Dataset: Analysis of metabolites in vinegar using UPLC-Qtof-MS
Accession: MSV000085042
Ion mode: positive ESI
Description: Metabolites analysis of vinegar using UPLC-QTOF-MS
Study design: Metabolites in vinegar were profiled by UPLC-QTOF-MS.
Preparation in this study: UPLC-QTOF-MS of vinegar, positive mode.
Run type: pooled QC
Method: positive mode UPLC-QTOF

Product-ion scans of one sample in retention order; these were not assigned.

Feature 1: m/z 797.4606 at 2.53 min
339.2699 5
357.2813 100
375.2930 17
405.1719 14
767.5815 6
785.5950 20

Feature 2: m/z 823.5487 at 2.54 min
415.2839 100
431.2582 27
807.5796 37
823.5459 21

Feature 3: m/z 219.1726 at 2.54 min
96.0423 5
97.0267 11
118.0681 18
128.0518 51
131.0676 19
145.0751 43
146.0575 52
146.0766 100
147.0561 17
147.0786 13
148.0548 22
158.0775 14
174.0682 14
203.1390 23
219.1748 59

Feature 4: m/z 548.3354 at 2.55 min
156.0775 5
184.0737 100
522.3578 48
548.3422 12

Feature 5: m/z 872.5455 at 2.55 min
471.7764 2
473.2392 52
575.5049 2
583.5223 3
829.5628 5
854.5168 2
855.5241 18
865.5133 2
865.5798 2
865.6125 2
872.5530 100

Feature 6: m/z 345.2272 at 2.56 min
69.0379 6
79.0549 3
91.0526 13
95.0843 15
107.0874 12
109.0618 27
113.0569 4
117.0624 19
118.0655 19
119.0725 9
119.0836 11
121.0997 15
125.0966 12
133.1015 4
154.0415 100
165.0928 22
175.1556 18
185.1287 23
205.1220 5
224.2118 15
226.2131 10
240.2338 27
242.2468 21
265.1705 6
273.1814 65
282.1873 29
291.1939 47
328.0865 56

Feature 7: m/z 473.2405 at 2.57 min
80.9469 54
415.2865 8
437.2679 100
452.3837 8
473.2453 52

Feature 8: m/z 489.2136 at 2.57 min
80.9475 18
89.0581 15
96.9214 100
97.0387 9
133.0854 23
133.0946 5
177.1113 7
221.1420 4
234.1538 7
234.1946 4
358.2964 7
415.2858 9
437.2639 78
437.2961 6
453.2447 18
473.2468 40
489.2136 12

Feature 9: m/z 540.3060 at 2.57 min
86.0946 5
148.0614 5
184.0732 7
256.0962 4
260.0669 3
283.0468 4
419.0331 9
450.2797 3
481.2327 100
516.7543 4
518.2908 4
518.3283 81
518.4332 40
522.3595 3
540.3094 40

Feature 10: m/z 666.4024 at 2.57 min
184.0742 82
274.0865 3
382.1617 4
416.3014 8
481.2308 50
481.2532 20
521.2728 14
522.3247 9
540.3177 28
540.3411 14
540.3754 18
666.3979 100

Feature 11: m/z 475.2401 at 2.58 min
80.9480 4
82.9438 39
85.0266 9
369.2989 16
393.3143 4
415.2841 9
428.3752 100
437.2665 75
439.2755 16
439.3213 5
475.2391 32

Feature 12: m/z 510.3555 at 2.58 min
72.0807 78
82.9448 8
118.0909 3
121.0991 3
137.1333 4
170.0539 9
184.0697 11
244.0912 4
247.0579 7
334.0430 4
334.0615 25
337.2764 21
338.2807 74
341.3052 100
421.3067 13
437.2673 37
439.3400 7
475.2244 8
475.2501 8
475.3068 5
492.3532 8
510.3539 9

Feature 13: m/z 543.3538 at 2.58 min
86.0944 5
139.0501 4
151.0606 100
184.0663 3
357.2819 19
357.2965 5
436.1992 8
454.2127 4
484.2535 16
490.1851 5
513.2596 8
531.2751 55

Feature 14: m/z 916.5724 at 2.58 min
192.0652 3
542.4924 5
627.5426 12
666.4873 20
725.5578 59
899.5458 20
899.5724 6
916.5725 100

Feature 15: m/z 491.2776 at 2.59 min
67.0543 4
98.9173 45
99.0556 3
109.0988 4
140.0259 6
141.0624 7
155.0103 17
165.1586 3
195.0442 5
212.0707 100
233.2001 7
254.0853 4
263.2225 4
263.2395 7
337.2741 75
356.1129 28
356.2626 15
374.1203 10
374.1375 8
374.1512 5
453.2368 26
473.2730 8
473.3378 4

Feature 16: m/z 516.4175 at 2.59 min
86.0952 2
124.9979 3
146.9815 2
184.0764 2
200.9988 2
260.0715 3
337.2714 12
340.2995 3
457.2310 43
472.1908 3
509.2887 2
516.4202 100

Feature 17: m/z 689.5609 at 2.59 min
184.0735 100
594.3866 19
689.5560 23

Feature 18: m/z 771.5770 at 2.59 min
184.0736 50
280.2398 5
325.2508 11
343.2631 100
357.2748 14
357.2951 5
361.2760 79
375.2886 6
711.5854 16
729.4784 4
729.5885 93
729.6540 4
753.5770 4

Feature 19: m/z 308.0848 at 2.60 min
78.9856 5
134.0376 6
141.0688 3
142.0885 3
152.9981 10
176.0461 100
206.0387 4
262.1059 9
290.0557 19

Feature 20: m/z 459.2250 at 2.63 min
80.9471 8
85.0277 22
341.2710 18
400.3437 100
423.2510 16
459.2227 8

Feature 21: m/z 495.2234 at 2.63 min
86.0945 7
104.1046 7
105.1110 3
125.0003 10
166.0655 16
184.0737 28
185.0791 15
238.0873 7
256.0870 8
256.0984 3
257.1017 10
414.2940 9
423.2510 7
423.3218 9
437.2458 4
437.2683 100
495.2256 99

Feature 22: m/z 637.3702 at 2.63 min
113.0331 50
245.0750 39
437.2591 16
437.2749 17
495.2270 47
495.3307 100
637.3615 10

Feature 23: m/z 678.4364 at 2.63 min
184.0746 70
185.0712 5
186.0770 3
660.4401 4
675.5433 28
678.4438 100

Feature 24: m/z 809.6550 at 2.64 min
184.0730 75
415.2769 3
416.2892 5
536.4857 4
687.5253 8
687.5534 4
809.6539 100

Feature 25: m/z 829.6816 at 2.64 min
184.0731 28
809.5806 22
809.6083 6
809.6626 33
809.7199 4
811.6368 5
811.6789 5
829.6871 100

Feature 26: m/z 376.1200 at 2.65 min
123.0548 3
141.0666 5
142.0243 8
182.0289 6
197.0392 3
212.0693 24
214.0679 100
358.1078 5
374.1262 5
376.1227 19

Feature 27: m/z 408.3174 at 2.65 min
86.0950 6
124.9996 10
142.0228 4
177.0867 3
184.0718 10
208.0864 3
214.0555 3
214.0688 16
215.1411 6
236.1012 4
253.1143 4
259.1748 14
336.2429 4
337.2451 9
337.2625 7
354.2528 21
355.2670 100
356.1229 4
358.1168 9
373.2769 27
376.1197 32
390.2664 8

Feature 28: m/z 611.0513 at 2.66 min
73.0452 3
221.0848 26
222.0904 5
266.9969 6
281.0533 16
282.0505 21
355.0758 85
356.0739 100
371.0949 4
401.9906 8
416.0347 6
490.0546 17
490.0725 7
593.3688 6

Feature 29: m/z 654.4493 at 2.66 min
104.1080 7
184.0798 38
221.0782 6
221.0918 3
355.0587 18
356.0689 37
400.9729 4
636.4556 33
654.4465 100

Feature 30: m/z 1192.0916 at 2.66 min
815.1052 3
817.0839 6
819.0873 17
819.1192 5
870.1124 3
872.0986 8
874.0817 7
987.6045 10
987.6373 3
1004.6234 100
1004.6773 18

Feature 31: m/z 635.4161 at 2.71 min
184.0737 79
341.3069 6
487.2806 35
504.3501 6
522.3579 100
546.3596 33

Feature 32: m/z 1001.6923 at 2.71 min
184.0744 33
480.3336 4
522.3556 6
685.5608 4
703.5782 52
1001.7046 100

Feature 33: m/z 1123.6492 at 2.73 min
544.3444 2
558.2996 2
1073.6443 3
1081.6409 11
1081.6802 19
1081.7686 2
1123.6508 100

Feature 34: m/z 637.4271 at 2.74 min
184.0727 67
504.3372 5
506.3629 5
522.3563 50
523.3726 3
524.3694 100

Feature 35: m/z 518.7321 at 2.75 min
146.9769 11
184.0732 100
185.0813 9
186.0769 4
313.2810 10
459.2574 27
460.2593 9
499.3786 7

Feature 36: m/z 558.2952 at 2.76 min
104.1081 5
146.9812 9
162.9556 16
184.0723 12
198.0880 3
337.2773 16
359.2592 13
397.2957 8
397.3177 8
483.2513 100
499.2251 54
499.2667 5
522.3034 17
542.3226 76
558.2975 31

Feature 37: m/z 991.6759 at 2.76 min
184.0737 23
502.3303 4
520.3453 100
991.6813 76

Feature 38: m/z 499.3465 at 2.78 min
184.0735 100
185.0761 62
186.0772 68
187.0803 18
478.3314 14
481.3379 6
499.3510 9

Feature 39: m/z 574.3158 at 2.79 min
104.1060 18
184.0722 38
185.0751 4
262.0511 45
521.3044 6
532.3822 18
550.3860 100
556.3762 16

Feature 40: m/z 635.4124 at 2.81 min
104.1055 4
184.0738 36
504.3488 6
518.3610 4
522.3611 100
536.3748 12

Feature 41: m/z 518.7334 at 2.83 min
104.1056 8
184.0725 100
313.2682 3
460.2538 3
492.3423 11
510.3587 34

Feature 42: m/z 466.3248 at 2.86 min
44.0492 6
85.0285 4
86.0961 4
104.1095 9
155.0092 5
184.0775 8
294.3214 100
312.3315 49
312.3503 8
392.2990 8
448.3242 54

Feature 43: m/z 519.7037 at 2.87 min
104.1065 50
184.0733 100
337.2762 3
502.3322 30

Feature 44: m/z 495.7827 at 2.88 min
104.1085 44
184.0767 100
313.2803 4
478.3399 24

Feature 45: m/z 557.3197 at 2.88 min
321.2671 6
361.2574 3
361.2771 18
396.2895 40
443.2653 5
502.3292 100
502.3476 28
521.3049 13

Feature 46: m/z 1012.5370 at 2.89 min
482.3452 3
496.3430 5
977.6620 100
977.7371 4

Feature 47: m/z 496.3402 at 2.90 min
86.0971 3
104.1087 45
184.0806 100
313.2798 4
478.3386 25

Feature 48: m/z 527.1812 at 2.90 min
104.1070 14
184.0742 32
186.0781 3
506.3637 26
509.3710 4
524.3746 100

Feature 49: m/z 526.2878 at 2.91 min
104.1067 17
184.0734 33
185.0758 4
504.3499 27
508.3678 4
522.3590 100

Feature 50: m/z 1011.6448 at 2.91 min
104.1063 5
105.1128 4
184.0709 11
185.0766 6
186.0784 3
508.3694 22
526.3777 100
1011.6513 90

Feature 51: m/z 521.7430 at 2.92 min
86.0958 4
104.1070 50
105.1095 7
184.0739 100
185.0769 15
503.3365 16
504.3472 14
